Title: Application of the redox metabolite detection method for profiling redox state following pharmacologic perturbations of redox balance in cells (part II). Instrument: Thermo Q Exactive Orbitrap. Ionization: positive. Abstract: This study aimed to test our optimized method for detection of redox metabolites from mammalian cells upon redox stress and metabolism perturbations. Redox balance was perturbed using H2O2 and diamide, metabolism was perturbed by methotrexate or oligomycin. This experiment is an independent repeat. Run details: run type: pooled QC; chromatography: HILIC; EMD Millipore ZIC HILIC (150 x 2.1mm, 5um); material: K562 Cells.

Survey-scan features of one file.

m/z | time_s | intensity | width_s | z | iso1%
203.955 | 991 | 2.6e4 | 31 | - | -
621.440 | 993 | 3.7e4 | 11 | - | -
300.644 | 993 | 3.6e4 | 26 | - | -
236.164 | 993 | 2.7e4 | 9 | - | -
261.945 | 996 | 3.1e4 | 39 | - | -
106.086 | 996 | 3.0e4 | 22 | - | -
217.107 | 996 | 2.9e4 | 11 | - | -
290.034 | 996 | 2.9e4 | 15 | - | -
135.080 | 996 | 2.8e4 | 9 | - | -
146.171 | 998 | 4.9e4 | 11 | - | -
367.294 | 998 | 3.7e4 | 129 | - | -
351.936 | 998 | 3.3e4 | 37 | - | -
758.218 | 998 | 3.2e4 | 35 | - | -
275.090 | 998 | 2.7e4 | 20 | - | -
230.174 | 998 | 2.7e4 | 35 | - | -
187.944 | 1000 | 2.9e4 | 11 | - | -
252.122 | 1000 | 2.9e4 | 18 | - | -
178.035 | 1000 | 2.8e4 | 37 | - | -
227.175 | 1000 | 2.6e4 | 9 | - | -
256.263 | 1002 | 3.5e4 | 33 | - | -
100.076 | 1002 | 2.8e4 | 28 | - | -
225.020 | 1002 | 2.7e4 | 15 | - | -
193.133 | 1004 | 3.8e4 | 116 | - | -
98.984 | 1004 | 3.2e4 | 64 | - | -
195.088 | 1004 | 3.0e4 | 44 | - | -
219.989 | 1006 | 3.5e4 | 15 | - | -
198.123 | 1006 | 3.4e4 | 64 | - | -
274.993 | 1006 | 3.0e4 | 13 | - | -
257.929 | 1006 | 2.9e4 | 22 | - | -
476.198 | 1006 | 2.8e4 | 13 | - | -
194.154 | 1006 | 2.7e4 | 57 | - | -
310.309 | 1006 | 2.7e4 | 26 | - | -
203.993 | 1009 | 5.0e4 | 186 | - | -
374.902 | 1009 | 4.9e4 | 210 | - | -
207.174 | 1009 | 3.5e4 | 149 | - | -
158.081 | 1009 | 3.0e4 | 20 | - | -
153.127 | 1011 | 3.8e4 | 215 | - | -
372.065 | 1011 | 3.7e4 | 37 | - | -
226.158 | 1011 | 3.6e4 | 24 | - | -
207.159 | 1011 | 3.4e4 | 28 | - | -
215.094 | 1011 | 3.3e4 | 26 | - | -
156.138 | 1011 | 3.0e4 | 35 | - | -
123.080 | 1011 | 2.7e4 | 15 | - | -
146.159 | 1013 | 5.3e4 | 11 | - | -
239.931 | 1013 | 3.3e4 | 44 | - | -
261.242 | 1013 | 3.1e4 | 20 | - | -
119.039 | 1013 | 2.9e4 | 33 | - | -
304.175 | 1013 | 2.7e4 | 48 | - | -
192.138 | 1015 | 4.6e4 | 442 | - | -
132.102 | 1015 | 3.8e4 | 99 | - | -
196.966 | 1015 | 3.2e4 | 15 | - | -
178.956 | 1015 | 3.1e4 | 57 | - | -
84.044 | 1015 | 3.0e4 | 64 | - | -
197.153 | 1015 | 2.9e4 | 28 | - | -
177.113 | 1015 | 2.8e4 | 9 | - | -
213.094 | 1017 | 4.3e4 | 53 | - | -
227.175 | 1017 | 3.4e4 | 39 | - | -
238.898 | 1017 | 3.3e4 | 24 | - | -
217.107 | 1017 | 2.7e4 | 9 | - | -
198.128 | 1017 | 2.6e4 | 37 | - | -
312.227 | 1017 | 2.6e4 | 9 | - | -
227.163 | 1017 | 2.6e4 | 9 | - | -
211.107 | 1017 | 2.6e4 | 20 | - | -
212.106 | 1020 | 5.5e4 | 9 | - | -
257.967 | 1020 | 3.4e4 | 72 | - | -
241.190 | 1020 | 2.6e4 | 11 | - | -
146.159 | 1022 | 5.3e4 | 28 | - | -
212.084 | 1022 | 5.2e4 | 24 | - | -
285.182 | 1022 | 4.9e4 | 15 | - | -
155.118 | 1022 | 4.0e4 | 411 | - | -
230.174 | 1022 | 3.0e4 | 50 | - | -
162.099 | 1022 | 3.0e4 | 11 | - | -
89.060 | 1022 | 2.7e4 | 33 | - | -
250.050 | 1022 | 2.6e4 | 9 | - | -
219.989 | 1022 | 2.6e4 | 13 | - | -
259.962 | 1024 | 3.2e4 | 50 | - | -
170.117 | 1024 | 3.2e4 | 55 | - | -
710.075 | 1024 | 2.7e4 | 11 | - | -
238.143 | 1026 | 2.7e4 | 15 | - | -
180.102 | 1028 | 2.8e4 | 72 | - | -
290.268 | 1031 | 4.1e4 | 112 | - | -
300.201 | 1031 | 3.9e4 | 35 | - | -
84.044 | 1031 | 3.5e4 | 11 | - | -
101.060 | 1031 | 3.2e4 | 77 | - | -
111.117 | 1031 | 2.8e4 | 24 | - | -
185.153 | 1031 | 2.8e4 | 22 | - | -
219.971 | 1031 | 2.7e4 | 39 | - | -
148.060 | 1031 | 2.6e4 | 26 | - | -
126.091 | 1031 | 2.6e4 | 26 | - | -
148.172 | 1031 | 2.6e4 | 9 | - | -
256.165 | 1033 | 3.1e4 | 42 | - | -
135.080 | 1033 | 3.0e4 | 31 | - | -
297.959 | 1035 | 5.9e4 | 219 | - | -
358.233 | 1035 | 3.3e4 | 96 | - | -
357.282 | 1037 | 3.5e4 | 24 | - | -
158.081 | 1037 | 3.4e4 | 13 | - | -
244.934 | 1037 | 3.2e4 | 46 | - | -
89.107 | 1037 | 3.0e4 | 13 | - | -
198.128 | 1037 | 2.9e4 | 9 | - | -
550.216 | 1039 | 3.8e4 | 28 | - | -
196.967 | 1039 | 3.5e4 | 26 | - | -
139.075 | 1039 | 3.2e4 | 57 | - | -
178.130 | 1039 | 2.8e4 | 50 | - | -
106.086 | 1039 | 2.8e4 | 15 | - | -
228.122 | 1039 | 2.7e4 | 15 | - | -
273.959 | 1042 | 5.3e4 | 158 | - | -
376.891 | 1042 | 2.9e4 | 13 | - | -
198.001 | 1044 | 8.2e4 | 237 | - | -
185.117 | 1044 | 3.2e4 | 57 | - | -
274.910 | 1044 | 3.2e4 | 9 | - | -
224.164 | 1044 | 2.7e4 | 35 | - | -
119.085 | 1046 | 1.3e5 | 44 | - | -
207.159 | 1046 | 3.6e4 | 11 | - | -
257.151 | 1046 | 3.4e4 | 9 | - | -
582.271 | 1046 | 3.1e4 | 18 | - | -
200.938 | 1046 | 3.0e4 | 53 | - | -
226.159 | 1048 | 3.0e4 | 42 | - | -
142.086 | 1048 | 3.0e4 | 22 | - | -
215.157 | 1048 | 2.9e4 | 55 | - | -
359.921 | 1050 | 2.8e4 | 26 | - | -
197.016 | 1052 | 7.4e4 | 171 | - | -
212.084 | 1052 | 4.8e4 | 20 | - | -
253.179 | 1052 | 3.2e4 | 101 | - | -
280.104 | 1052 | 3.2e4 | 53 | - | -
198.123 | 1052 | 2.8e4 | 9 | - | -
183.138 | 1052 | 2.6e4 | 39 | - | -
233.967 | 1055 | 6.0e4 | 79 | - | -
146.159 | 1055 | 4.8e4 | 15 | - | -
132.102 | 1055 | 3.8e4 | 94 | - | -
89.060 | 1055 | 3.0e4 | 55 | - | -
257.152 | 1057 | 4.0e4 | 18 | - | -
177.113 | 1057 | 3.0e4 | 15 | - | -
176.923 | 1057 | 2.8e4 | 59 | - | -
119.039 | 1059 | 3.8e4 | 50 | - | -
185.153 | 1059 | 2.7e4 | 24 | - | -
193.158 | 1059 | 2.6e4 | 59 | - | -
227.163 | 1059 | 2.6e4 | 9 | - | -
111.117 | 1059 | 2.6e4 | 20 | - | -
199.996 | 1061 | 3.1e4 | 20 | - | -
300.201 | 1061 | 2.7e4 | 26 | - | -
274.943 | 1063 | 5.4e4 | 193 | - | -
124.041 | 1063 | 5.4e4 | 99 | - | -
174.947 | 1063 | 3.0e4 | 24 | - | -
142.122 | 1063 | 2.9e4 | 9 | - | -
96.957 | 1066 | 5.8e4 | 353 | - | -
464.143 | 1066 | 3.9e4 | 193 | - | -
300.904 | 1066 | 2.7e4 | 11 | - | -
220.925 | 1066 | 2.6e4 | 59 | - | -
550.216 | 1066 | 2.6e4 | 15 | - | -
183.101 | 1068 | 3.4e4 | 243 | - | -
256.165 | 1068 | 2.8e4 | 18 | - | -
200.938 | 1068 | 2.6e4 | 24 | - | -
256.263 | 1072 | 2.8e4 | 18 | - | -
178.035 | 1072 | 2.6e4 | 22 | - | -
186.149 | 1074 | 3.4e4 | 184 | - | -
178.956 | 1074 | 2.7e4 | 18 | - | -
215.094 | 1074 | 2.6e4 | 11 | - | -
233.174 | 1074 | 2.6e4 | 28 | - | -
244.934 | 1077 | 2.6e4 | 9 | - | -
212.105 | 1079 | 5.8e4 | 9 | - | -
90.091 | 1079 | 5.8e4 | 134 | - | -
100.039 | 1079 | 5.1e4 | 151 | - | -
153.050 | 1079 | 4.9e4 | 107 | - | -
79.021 | 1079 | 3.8e4 | 304 | - | -
290.268 | 1079 | 3.8e4 | 70 | - | -
195.088 | 1079 | 3.8e4 | 48 | - | -
300.644 | 1079 | 3.7e4 | 77 | - | -
365.206 | 1079 | 3.7e4 | 94 | - | -
259.962 | 1079 | 3.7e4 | 20 | - | -
84.044 | 1079 | 3.5e4 | 55 | - | -
138.055 | 1079 | 3.2e4 | 18 | - | -
212.164 | 1079 | 3.2e4 | 59 | - | -
261.945 | 1079 | 3.1e4 | 26 | - | -
142.122 | 1079 | 3.0e4 | 63 | - | -
159.168 | 1079 | 3.0e4 | 22 | - | -
312.227 | 1079 | 2.9e4 | 24 | - | -
224.164 | 1079 | 2.9e4 | 33 | - | -
111.055 | 1079 | 2.8e4 | 11 | - | -
219.982 | 1081 | 6.0e4 | 221 | - | -
219.989 | 1081 | 3.4e4 | 77 | - | -
174.001 | 1081 | 3.4e4 | 147 | - | -
238.897 | 1081 | 3.4e4 | 74 | - | -
206.066 | 1081 | 2.7e4 | 18 | - | -
122.060 | 1081 | 2.6e4 | 13 | - | -
194.154 | 1081 | 2.6e4 | 24 | - | -
206.943 | 1081 | 2.6e4 | 9 | - | -
285.183 | 1083 | 4.1e4 | 13 | - | -
213.094 | 1083 | 3.8e4 | 13 | - | -
226.158 | 1083 | 3.6e4 | 48 | - | -
238.143 | 1083 | 3.1e4 | 13 | - | -
197.153 | 1083 | 2.8e4 | 37 | - | -
233.174 | 1083 | 2.6e4 | 46 | - | -
260.911 | 1085 | 7.0e4 | 272 | - | -
102.013 | 1085 | 4.6e4 | 160 | - | -
128.107 | 1085 | 4.1e4 | 57 | - | -
215.973 | 1085 | 3.3e4 | 53 | - | -
280.162 | 1085 | 3.2e4 | 42 | - | -
113.059 | 1085 | 2.8e4 | 28 | - | -
109.101 | 1085 | 2.7e4 | 59 | - | -
193.158 | 1088 | 2.9e4 | 39 | - | -
